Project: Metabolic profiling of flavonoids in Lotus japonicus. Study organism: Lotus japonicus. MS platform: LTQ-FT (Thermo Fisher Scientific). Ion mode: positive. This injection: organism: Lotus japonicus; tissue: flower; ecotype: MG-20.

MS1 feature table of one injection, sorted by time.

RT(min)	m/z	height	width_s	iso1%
21.77	811.3972	7.8e3	62	-
21.77	272.1912	6.7e3	23	-
21.77	405.2119	6.3e3	86	-
21.83	540.6127	1.6e4	38	-
21.83	287.1620	8.2e3	35	-
21.83	375.2345	3.0e3	27	-
21.83	378.0242	2.7e3	19	-
21.90	821.4067	8.6e3	31	-
21.96	328.2482	3.3e4	15	-
21.96	805.2048	2.6e4	19	-
21.96	381.2024	1.8e4	15	-
21.96	376.0335	1.6e4	82	-
21.96	611.3943	1.3e4	19	74
21.96	405.7114	5.0e3	27	-
22.03	516.1677	2.0e4	23	-
22.03	235.1802	1.7e4	19	-
22.03	258.0884	9.0e3	19	-
22.03	382.0297	4.3e3	35	-
22.09	586.1231	1.7e4	15	-
22.09	224.1857	6.5e3	19	-
22.16	1102.6295	4.0e3	43	-
22.22	235.1806	2.0e4	18	-
22.22	551.8550	1.3e4	12	-
22.35	374.8948	1.1e4	170	-
22.35	411.6557	1.0e4	25	-
22.40	374.5653	2.1e4	126	59
22.40	567.2147	2.1e4	36	-
22.40	282.0949	1.5e4	59	-
22.40	271.3616	1.4e4	25	-
22.40	550.8413	1.3e4	127	-
22.40	1123.7409	1.3e4	171	-
22.40	1109.6642	1.1e4	41	-
22.40	281.1702	5.7e3	129	-
22.46	419.6491	3.8e4	38	-
22.46	611.2880	3.3e4	125	-
22.46	576.1619	3.1e4	32	-
22.46	336.3919	1.7e4	29	-
22.46	424.1751	1.6e4	29	-
22.46	541.2807	1.3e4	32	-
22.46	551.2117	1.2e4	18	-
22.46	203.0949	7.4e3	44	-
22.46	562.3592	6.5e3	22	-
22.46	367.2297	5.1e3	45	-
22.52	894.2345	2.5e4	25	-
22.52	610.2717	1.9e4	133	-
22.52	285.1111	1.8e4	29	-
22.52	609.2581	9.3e3	48	-
22.52	534.2255	8.7e3	25	-
22.52	205.8306	8.5e3	32	-
22.52	1123.7964	7.1e3	42	-
22.52	612.1792	6.0e3	35	-
22.58	612.1930	4.2e4	36	33
22.58	617.1486	4.1e4	29	43
22.58	272.6163	3.7e4	21	23
22.58	271.1120	3.7e4	29	-
22.58	433.1131	3.2e4	38	21
22.58	307.1864	3.0e4	14	-
22.58	272.6144	2.1e4	29	42
22.58	727.2203	1.8e4	18	-
22.58	912.2458	1.6e4	32	-
22.58	808.3304	1.6e4	29	-
22.58	550.1991	1.6e4	25	-
22.58	542.2061	8.6e3	29	-
22.64	540.2769	4.0e4	29	-
22.64	262.1286	3.6e4	18	-
22.64	271.1105	2.2e4	29	-
22.64	543.7283	1.9e4	25	-
22.64	304.6384	1.7e4	102	-
22.64	633.1215	1.3e4	48	-
22.64	279.1502	1.2e4	22	-
22.64	205.8315	7.6e3	22	-
22.70	304.6424	2.2e4	32	53
22.70	271.3630	1.8e4	29	-
22.70	1123.6057	1.8e4	324	-
22.70	405.4589	1.1e4	40	-
22.70	280.9212	9.1e3	59	-
22.76	623.2504	4.2e4	22	-
22.76	304.6410	3.3e4	166	33
22.76	1102.6590	2.4e4	533	-
22.76	300.0808	2.2e4	22	-
22.76	707.2857	2.1e4	15	-
22.76	492.6891	1.8e4	17	-
22.76	446.1568	1.1e4	18	-
22.76	441.2018	1.0e4	29	-
22.76	271.1869	1.0e4	13	-
22.76	551.3421	9.0e3	50	-
22.82	462.1376	2.4e4	13	-
22.82	235.1805	1.6e4	25	-
22.82	630.2040	6.9e3	22	-
22.82	203.0924	6.8e3	17	-
22.89	391.2844	1.2e4	107	-
22.89	635.1591	1.1e4	22	-
22.89	203.0953	6.9e3	73	-
22.93	607.2032	1.5e4	30	-
22.93	570.3303	1.2e4	26	-
22.93	261.1162	7.4e3	35	-
22.99	271.1879	3.1e4	22	-
22.99	550.8413	1.3e4	155	-
22.99	1121.7321	1.1e4	99	-
22.99	287.1617	8.5e3	47	-
23.05	374.8995	1.0e4	49	-
23.13	394.6050	2.4e4	15	-
23.13	235.1805	2.3e4	36	-
23.13	394.6008	1.3e4	22	-
23.13	465.2081	1.0e4	23	-
23.20	1124.6102	1.5e4	136	-
23.20	374.8918	1.1e4	149	-
23.24	1147.7588	1.9e4	85	-
23.24	559.3627	1.1e4	97	-
23.24	224.1856	7.9e3	63	-
23.24	367.2343	5.9e3	47	-
23.30	266.2326	4.0e4	32	-
23.30	271.1879	3.1e4	14	-
23.30	477.6840	2.3e4	16	-
23.30	208.0767	1.5e4	11	-
23.30	277.1394	1.4e4	43	-
23.30	280.9193	9.8e3	87	-
23.30	208.0753	9.6e3	16	-
23.30	569.8335	8.6e3	16	-
23.30	207.1591	8.4e3	29	-
23.30	1124.7845	4.1e3	32	-
23.34	294.2639	2.0e4	36	-
23.34	205.5985	1.9e4	11	-
23.34	208.0770	1.4e4	14	-
23.38	382.2071	3.7e4	10	-
23.38	780.3261	3.3e4	14	-
23.38	489.1656	1.3e4	14	-
23.38	374.8992	1.2e4	15	-
23.38	551.3401	6.2e3	93	103
23.38	559.3538	6.1e3	65	-
23.38	1126.6446	6.1e3	33	-
23.43	403.1367	3.5e4	14	-
23.43	376.0321	1.7e4	28	-
23.43	812.4206	9.9e3	113	-
23.47	786.1662	2.7e4	13	-
23.47	526.2049	1.7e4	13	-
23.47	287.1620	7.9e3	33	-
23.47	405.7098	7.3e3	71	-
23.54	591.1504	2.2e4	17	-
23.54	378.0304	1.9e4	14	-
23.54	294.2640	1.8e4	26	-
23.54	1118.6820	1.3e4	124	-
23.54	811.3959	1.1e4	50	-
23.54	559.8646	8.9e3	81	-
23.54	1148.7604	8.1e3	53	-
23.54	207.1594	7.3e3	54	-
23.54	559.3688	6.9e3	51	-
23.54	563.3447	5.6e3	60	-
23.60	380.0323	3.3e4	58	-
23.60	540.9472	1.1e4	63	-
23.60	821.4066	8.7e3	59	-
23.60	561.8597	6.0e3	83	-
23.60	267.2357	5.1e3	24	-
23.60	1139.5772	4.2e3	46	-
23.60	270.1387	3.5e3	79	-
23.66	271.1880	3.7e4	33	-
23.66	462.1377	2.4e4	12	-
23.66	562.8357	1.2e4	108	-
23.66	433.1132	9.8e3	31	-
23.66	814.9888	9.2e3	50	-
23.66	569.8183	8.3e3	58	-
23.66	262.1285	7.2e3	27	-
23.72	260.1128	3.6e4	41	-
23.72	595.1453	1.1e4	23	-
23.72	1103.6626	1.0e4	62	-
23.72	1141.6149	7.0e3	15	-
23.72	280.9222	5.7e3	77	-
23.79	284.1106	1.8e4	23	-
23.79	551.8550	1.5e4	77	-
23.79	818.9836	5.4e3	15	-
23.79	375.2346	3.9e3	42	-
23.85	609.2583	5.3e3	42	-
23.92	235.1805	2.1e4	34	-
23.92	613.3213	9.2e3	38	-
23.92	818.9150	9.1e3	49	-
23.92	252.2171	6.5e3	60	-
23.92	379.8872	3.8e3	31	-
23.98	266.2326	4.0e4	52	-
23.98	1120.6870	4.6e3	57	-
24.04	260.1129	3.7e4	57	-
24.11	562.3613	4.7e3	93	-
24.11	1101.6290	4.4e3	37	-
24.17	271.1880	4.1e4	40	-
24.17	655.1151	1.8e4	22	-
24.17	284.1104	1.8e4	16	-
24.17	562.1343	1.7e4	16	-
24.23	294.2639	2.6e4	59	-
24.23	387.1335	1.2e4	22	-
24.23	224.1857	8.6e3	34	-
24.31	811.1696	3.3e4	23	-
24.31	386.6036	2.0e4	12	-
24.31	540.6128	1.3e4	83	-
24.31	1110.6662	9.2e3	74	-
24.31	267.2357	7.4e3	44	-
24.31	281.1706	6.2e3	23	-
24.43	377.0416	2.0e4	180	-
24.48	784.1505	3.9e4	13	-
24.48	1140.6126	2.1e4	29	-
24.53	466.2187	3.3e4	18	-
24.53	405.4591	1.5e4	121	-
